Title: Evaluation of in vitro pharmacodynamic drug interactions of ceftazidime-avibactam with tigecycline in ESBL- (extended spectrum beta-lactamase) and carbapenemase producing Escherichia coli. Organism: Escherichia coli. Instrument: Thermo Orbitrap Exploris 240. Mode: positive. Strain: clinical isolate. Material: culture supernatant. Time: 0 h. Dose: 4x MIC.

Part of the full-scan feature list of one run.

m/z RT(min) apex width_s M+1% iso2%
615.3703 6.13 1.0e6 5 30 -
465.2316 6.13 8.7e5 10 - -
481.2054 6.13 8.3e5 9 - -
109.0631 6.13 8.0e5 12 - -
609.2996 6.13 7.9e5 4 - -
169.1334 6.13 7.7e5 6 - -
302.2070 6.13 7.4e5 9 - -
228.4166 6.13 7.1e5 6 - -
71.5445 6.13 6.3e5 6 - -
491.2498 6.15 2.8e6 7 35 -
150.0621 6.15 1.5e6 8 - -
197.1282 6.15 1.0e6 9 - -
511.3231 6.15 9.5e5 6 36 -
483.2920 6.15 6.7e5 12 - -
728.4174 6.15 6.5e5 5 - -
485.2713 6.15 6.2e5 6 - -
645.3807 6.16 2.1e6 7 32 -
400.2187 6.18 2.6e6 12 20 -
527.2818 6.18 2.4e6 6 20 -
457.2654 6.18 1.9e6 22 27 -
352.1865 6.18 1.3e6 7 21 -
556.3333 6.18 1.2e6 10 22 -
313.1214 6.18 9.3e5 6 - -
659.3964 6.18 6.2e5 6 - -
203.1326 6.18 5.7e5 8 - -
443.2496 6.20 4.5e6 12 20 4
200.1028 6.20 2.0e6 17 - -
185.1283 6.20 9.8e5 10 - -
308.1239 6.20 6.0e5 5 - -
419.1446 6.21 4.6e6 6 20 -
575.3475 6.21 8.6e5 7 - -
375.1548 6.21 8.0e5 6 - -
229.1181 6.21 5.5e5 13 - -
157.1333 6.23 2.8e6 9 12 -
60.0555 6.23 2.6e6 6 - -
588.3593 6.23 1.0e6 6 33 -
369.2494 6.23 8.6e5 11 21 -
204.1361 6.23 5.5e5 8 - -
457.2765 6.23 5.3e5 7 - -
555.2441 6.24 1.1e6 15 32 -
733.4330 6.24 1.1e6 6 27 -
683.3710 6.24 8.7e5 17 33 -
433.2765 6.24 5.8e5 6 - -
396.2104 6.24 5.6e5 8 - -
349.2060 6.26 1.1e6 14 - -
599.3754 6.26 8.0e5 6 37 -
471.2208 6.26 7.1e5 10 38 -
674.3861 6.26 5.8e5 7 - -
209.1283 6.27 2.2e6 12 14 -
508.2873 6.27 1.1e6 6 21 -
473.2825 6.27 9.1e5 6 20 -
452.1903 6.29 6.1e5 9 19 -
414.2344 6.30 3.6e6 12 22 -
585.3597 6.32 2.3e6 11 31 -
419.2609 6.32 1.9e6 9 23 -
431.2497 6.32 7.1e5 8 - -
456.2085 6.32 6.8e5 8 - -
449.2391 6.33 5.0e6 12 26 3
226.1297 6.33 3.1e6 6 14 -
359.1446 6.33 2.7e6 6 19 -
429.2704 6.33 9.6e5 8 23 -
215.1321 6.33 8.9e5 6 - -
487.1948 6.33 8.1e5 14 32 -
120.0806 6.35 5.2e6 55 - -
145.1082 6.35 4.3e6 6 5 -
582.3239 6.35 2.8e6 8 35 -
441.2340 6.35 2.4e6 18 22 -
172.0967 6.35 2.1e6 6 - -
191.1177 6.35 9.5e5 6 - -
462.2341 6.35 8.6e5 6 34 -
238.1202 6.35 6.0e5 6 - -
217.1458 6.35 5.8e5 15 - -
398.1685 6.36 6.0e6 7 17 8
382.1945 6.36 5.5e6 7 13 -
320.1714 6.36 4.4e6 6 14 -
243.1337 6.36 3.6e6 15 12 -
491.2497 6.36 3.4e6 8 31 -
574.3439 6.36 3.3e6 6 - -
130.0497 6.36 1.8e6 10 - -
741.3993 6.36 1.6e6 6 34 -
638.3387 6.36 1.3e6 7 39 -
444.2448 6.36 8.9e5 10 22 -
215.1455 6.36 8.5e5 12 - -
472.2760 6.36 8.3e5 8 - -
415.2659 6.36 7.7e5 6 - -
157.0970 6.36 7.3e5 7 - -
86.0948 6.36 5.5e5 6 - -
719.4174 6.38 5.1e6 6 47 8
757.3731 6.38 8.6e5 6 - -
212.0375 6.38 8.4e5 6 - -
645.4173 6.38 6.3e5 6 40 -
592.3545 6.38 5.9e5 6 - -
215.1334 6.38 5.5e5 10 - -
675.3912 6.40 6.0e5 9 40 -
215.1461 6.40 5.8e5 11 - -
187.1439 6.41 6.4e6 13 8 -
281.1493 6.41 3.5e6 7 14 -
380.1925 6.41 2.4e6 8 21 -
74.0599 6.41 2.2e6 12 - -
238.1072 6.41 1.6e6 7 - -
315.2215 6.41 1.3e6 17 - -
327.1184 6.41 9.0e5 6 - -
288.1914 6.41 8.9e5 15 - -
102.0548 6.41 7.5e5 23 - -
169.1334 6.41 6.2e5 12 - -
255.1312 6.43 2.9e6 8 12 -
126.0772 6.43 1.4e6 7 - -
234.1465 6.43 1.2e6 12 - -
271.1053 6.43 8.4e5 8 - -
120.0653 6.44 1.2e6 104 - -
366.2021 6.44 1.1e6 6 - -
397.2554 6.44 1.0e6 11 22 -
84.0806 6.44 5.8e5 26 - -
499.2757 6.46 2.0e6 10 23 -
90.0548 6.47 1.4e6 24 - -
195.0875 6.47 1.4e6 18 - -
233.1427 6.47 9.6e5 14 - -
414.1663 6.47 7.7e5 5 - -
374.1743 6.47 5.9e5 6 30 -
430.1403 6.47 5.3e5 5 - -
488.2531 6.49 7.6e5 18 - -
424.2187 6.49 5.3e5 6 - -
456.2446 6.50 1.2e6 8 26 -
317.1896 6.50 9.7e5 27 - -
415.2548 6.50 9.5e5 9 20 -
97.0759 6.50 6.8e5 14 - -
530.3177 6.50 5.9e5 19 - -
521.2712 6.52 1.5e6 5 29 -
346.1971 6.52 1.4e6 10 18 -
313.1214 6.52 1.2e6 5 - -
387.2600 6.52 8.6e5 5 - -
419.2498 6.52 7.0e5 9 - -
376.1863 6.55 2.4e6 7 20 -
148.0967 6.55 1.1e6 17 - -
416.1788 6.55 1.1e6 6 25 -
432.1529 6.55 8.5e5 6 - -
199.1076 6.55 7.6e5 12 - -
175.1075 6.55 7.3e5 7 - -
249.1231 6.55 5.4e5 8 - -
391.1166 6.55 5.4e5 6 - -
314.2184 6.56 6.5e6 19 - -
331.1972 6.56 3.7e6 7 14 -
412.1823 6.56 1.7e6 7 18 -
455.2495 6.56 1.2e6 7 20 -
353.1791 6.56 1.0e6 7 17 -
369.1532 6.56 7.3e5 7 - -
598.3182 6.56 6.8e5 9 33 -
301.1755 6.56 5.3e5 8 - -
448.2761 6.58 1.6e6 5 24 -
344.1450 6.58 1.2e6 7 - -
529.2611 6.58 9.8e5 5 21 -
245.1606 6.60 1.6e6 6 - -
118.0830 6.60 1.5e6 5 - -
214.1548 6.60 5.5e5 14 - -
286.1759 6.61 5.7e6 12 17 -
529.2972 6.61 3.2e6 7 24 -
83.0490 6.61 1.6e6 7 - -
421.2653 6.61 1.4e6 5 - -
173.1283 6.61 8.8e5 32 - -
82.0650 6.61 6.6e5 5 - -
326.1683 6.63 2.3e6 6 13 -
518.3179 6.63 1.1e6 10 22 -
308.1577 6.63 1.1e6 7 - -
324.1315 6.63 5.8e5 7 - -
342.1423 6.64 2.1e6 6 - -
119.0831 6.64 1.2e6 9 - -
476.2235 6.64 1.1e6 7 24 -
516.3023 6.64 5.7e5 15 - -
500.3074 6.64 5.3e5 13 - -
340.1840 6.64 5.3e5 10 - -
523.2754 6.64 5.2e5 7 - -
359.1446 6.66 3.2e6 7 - -
76.0940 6.66 2.6e6 9 - -
401.1552 6.66 2.4e6 6 19 -
661.3756 6.66 9.9e5 5 - -
241.1545 6.66 9.1e5 55 - -
313.1326 6.66 7.4e5 10 - -
380.1789 6.66 7.2e5 6 - -
354.1422 6.66 7.1e5 9 - -
518.2338 6.66 6.6e5 5 - -
72.0823 6.66 5.8e5 7 - -
316.1863 6.67 5.8e6 30 - -
156.0766 6.67 1.1e6 7 - -
338.1683 6.67 9.9e5 25 - -
245.1494 6.67 8.4e5 13 - -
405.2240 6.67 5.6e5 7 - -
318.2020 6.69 4.0e6 13 19 -
300.2027 6.69 3.4e6 10 15 -
123.1028 6.69 3.2e6 12 - -
429.2704 6.69 1.8e6 6 25 -
118.0888 6.69 1.8e6 9 - -
475.2213 6.69 9.9e5 6 - -
683.3711 6.69 7.2e5 13 - -
73.0777 6.69 6.4e5 18 - -
474.2077 6.69 6.0e5 7 - -
315.1812 6.69 5.3e5 6 - -
553.3337 6.71 2.3e6 18 35 -
600.3340 6.71 8.5e5 9 38 -
344.1449 6.72 4.2e6 6 20 -
383.2399 6.72 1.2e6 10 - -
366.1269 6.72 9.9e5 5 - -
178.0861 6.72 9.9e5 6 - -
459.2080 6.74 2.4e6 6 - -
305.1129 6.74 2.0e6 5 - -
198.1235 6.75 3.9e6 10 10 -
484.2871 6.75 3.2e6 7 19 7
181.0970 6.75 1.5e6 10 - -
350.1703 6.75 9.6e5 11 - -
513.2663 6.75 8.2e5 6 - -
483.1694 6.75 7.7e5 5 - -
344.1812 6.75 6.2e5 7 - -
131.0814 6.75 6.0e5 13 - -
399.2347 6.77 5.2e5 8 - -
431.2497 6.78 8.2e5 7 - -
292.1653 6.80 4.7e6 8 16 -
260.1603 6.80 3.5e6 6 10 -
200.1140 6.80 2.2e6 6 - -
376.1898 6.80 1.8e6 6 - -
535.2268 6.80 1.3e6 7 - -
171.1126 6.80 1.1e6 7 - -
282.1420 6.80 1.0e6 6 - -
375.2236 6.80 7.3e5 6 - -
298.1161 6.80 6.0e5 5 - -
147.1126 6.80 5.9e5 13 - -
249.1266 6.80 5.6e5 12 - -
461.2601 6.81 4.8e6 6 18 -
228.1453 6.81 4.2e6 6 7 -
275.2074 6.81 3.6e6 33 16 -
519.2531 6.81 3.3e6 8 27 -
330.2020 6.81 2.3e6 6 19 -
516.2180 6.81 2.0e6 5 - -
401.1551 6.81 1.4e6 5 14 -
199.1440 6.81 9.2e5 8 - -
171.1490 6.81 6.5e5 6 - -
274.1759 6.83 4.9e6 6 10 -
296.1577 6.83 8.7e5 5 - -
570.3240 6.83 6.7e5 10 - -
568.3080 6.84 7.1e5 7 - -
651.3695 6.84 5.2e5 5 - -
121.0871 6.86 6.3e6 16 - -
286.2122 6.86 4.1e6 7 17 -
365.1791 6.86 2.9e6 7 - -
74.0784 6.86 1.2e6 9 - -
555.3128 6.86 1.1e6 12 - -
381.1531 6.86 1.0e6 7 - -
633.3806 6.86 9.2e5 5 - -
68.0493 6.86 8.6e5 7 - -
417.2341 6.86 7.8e5 9 - -
645.4170 6.86 6.9e5 5 - -
724.3834 6.86 6.9e5 6 - -
318.1445 6.87 5.8e6 8 20 -
702.4021 6.87 4.3e6 5 33 -
572.3282 6.87 2.7e6 6 36 -
412.1897 6.87 1.7e6 6 - -
182.0810 6.87 1.4e6 6 - -
746.4281 6.87 9.5e5 5 41 -
303.1313 6.87 5.6e5 5 - -
261.1443 6.87 5.3e5 6 - -
213.1595 6.89 5.0e6 6 - -
640.3541 6.89 5.0e6 5 33 -
398.1684 6.89 4.9e6 6 16 -
741.3993 6.89 4.4e6 6 44 -
116.0874 6.89 3.7e6 6 - -
185.1647 6.89 2.5e6 6 - -
116.0748 6.89 2.1e6 9 - -
475.2758 6.89 1.3e6 6 - -
361.2095 6.89 1.3e6 6 - -
247.1285 6.89 1.2e6 4 - -
116.0368 6.89 1.1e6 6 - -
72.0795 6.89 1.1e6 5 - -
783.4116 6.89 1.1e6 4 - -
493.2654 6.89 5.6e5 6 - -
143.1177 6.91 2.9e6 11 - -
677.3492 6.91 1.1e6 5 - -
148.0603 6.91 9.6e5 6 - -
517.2972 6.91 8.7e5 6 - -
71.0620 6.91 8.2e5 15 - -
675.3907 6.91 6.3e5 9 - -
717.4017 6.92 6.7e6 4 38 -
458.1917 6.92 3.1e6 5 29 -
739.3837 6.92 1.5e6 6 22 -
312.1662 6.92 1.2e6 5 - -
228.4174 6.92 1.2e6 12 - -
592.3539 6.92 9.1e5 5 - -
638.3390 6.92 8.6e5 6 - -
412.2187 6.92 7.1e5 5 - -
70.0661 6.94 2.0e6 10 - -
700.3860 6.94 1.4e6 5 35 -
271.1287 6.94 1.1e6 6 - -
399.2347 6.94 1.0e6 7 - -
142.0861 6.94 7.2e5 23 - -
70.0572 6.94 7.0e5 8 - -
240.1170 6.94 5.5e5 18 - -
715.3862 6.95 5.7e6 4 29 -
380.1789 6.95 4.6e6 5 19 -
346.1969 6.95 3.1e6 5 16 -
409.2054 6.95 1.8e6 20 - -
744.4127 6.95 1.7e6 4 - -
570.3124 6.95 1.6e6 4 43 -
396.1529 6.95 1.5e6 5 - -
737.3684 6.95 1.0e6 3 - -
359.1940 6.95 8.6e5 5 - -
515.2819 6.95 8.1e5 6 - -
211.1439 6.95 6.6e5 7 - -
425.1794 6.95 5.8e5 20 - -
255.1313 6.95 5.2e5 6 - -
240.1341 6.97 1.5e6 11 - -
636.3269 6.97 1.1e6 5 - -
503.2708 6.97 6.8e5 6 - -
272.1603 6.98 6.2e6 6 16 -
366.1769 7.00 1.9e6 7 17 -
275.1236 7.00 1.7e6 5 - -
442.1970 7.00 1.5e6 5 19 -
451.2185 7.00 1.0e6 7 - -
237.0868 7.03 5.2e6 9 12 -
513.2373 7.03 9.5e5 9 33 -
146.0599 7.03 5.8e5 11 - -
495.2446 7.04 2.1e6 6 26 -
71.0687 7.04 2.0e6 7 - -
400.2189 7.04 1.8e6 9 29 105
195.0875 7.04 1.5e6 12 - -
388.2269 7.04 1.4e6 18 16 -
177.1021 7.04 8.2e5 5 - -
431.2496 7.04 8.0e5 10 - -
301.1189 7.04 6.3e5 6 - -
120.0806 7.06 3.0e6 29 - -
281.1605 7.06 2.5e6 8 15 -
491.2530 7.06 9.2e5 7 - -
378.1690 7.08 4.3e6 6 17 -
187.1076 7.08 3.1e6 22 - -
507.2443 7.08 1.5e6 16 35 -
509.2602 7.08 1.2e6 6 - -
267.1337 7.08 1.2e6 8 20 -
374.1919 7.08 5.8e5 7 - -
229.1427 7.08 5.6e5 6 - -
382.1970 7.09 3.7e6 9 23 -
599.3390 7.09 1.5e6 12 28 -
443.2609 7.09 7.5e5 5 - -
317.1816 7.09 6.8e5 6 - -
429.2341 7.09 6.6e5 6 - -
446.1891 7.09 5.6e5 6 - -
246.1446 7.11 9.6e5 7 - -
459.2556 7.11 6.3e5 6 - -
470.2605 7.12 9.8e5 6 24 -
302.1820 7.12 9.6e5 6 - -
566.2924 7.12 9.4e5 7 30 -
339.1660 7.12 7.5e5 7 - -
310.1758 7.12 6.3e5 11 20 -
417.1801 7.12 6.3e5 6 - -
104.0527 7.14 2.2e6 7 - -
496.2872 7.14 1.9e6 8 23 11
527.2817 7.14 1.4e6 22 - -
173.0918 7.14 1.1e6 6 - -
477.2368 7.14 9.8e5 8 24 -
217.1181 7.14 9.6e5 17 - -
334.1969 7.14 5.8e5 6 - -
399.2347 7.15 6.1e6 6 16 -
272.1966 7.15 5.8e6 6 18 -
358.1605 7.15 1.6e6 5 24 -
371.2286 7.15 1.6e6 6 17 -
489.2549 7.15 1.1e6 6 - -
313.1213 7.17 2.3e6 6 16 -
463.2158 7.17 1.4e6 9 20 -
230.0922 7.17 9.9e5 15 - -
356.1449 7.17 7.9e5 6 - -
394.1970 7.17 5.2e5 6 - -
143.1177 7.18 4.2e6 6 7 -
171.1126 7.18 1.3e6 6 - -
513.2814 7.20 4.2e6 10 27 -
523.2392 7.20 1.6e6 5 25 -
665.3488 7.20 5.8e5 7 - -
321.1683 7.21 8.6e5 6 - -
557.2599 7.23 3.9e6 6 40 -
70.0638 7.23 2.6e6 7 - -
280.1311 7.23 2.1e6 6 - -
468.2812 7.23 8.9e5 15 - -
69.7839 7.23 7.4e5 6 - -
622.3073 7.23 5.6e5 5 - -
220.1308 7.25 1.1e6 10 - -
345.1289 7.25 9.0e5 6 - -
301.1153 7.25 7.1e5 6 - -
350.1744 7.25 6.2e5 7 - -
660.3223 7.25 5.8e5 7 - -
60.0433 7.25 5.7e5 10 - -
60.0443 7.25 5.2e5 10 - -
568.2967 7.26 1.1e6 6 43 -
607.3077 7.26 8.7e5 5 33 -
71.0683 7.26 8.1e5 20 - -
74.0599 7.26 6.1e5 25 - -
329.1816 7.28 5.9e6 6 17 -
447.2445 7.28 5.7e6 6 19 -
571.4170 7.28 2.5e6 8 38 -
692.3601 7.28 2.4e6 4 50 -
475.2396 7.28 8.3e5 5 - -
471.2556 7.29 3.0e6 13 22 -
357.2129 7.29 1.4e6 24 - -
400.2188 7.29 1.4e6 7 32 -
260.1604 7.29 1.3e6 5 - -
69.0697 7.29 1.2e6 4 - -
302.1707 7.29 9.1e5 20 - -
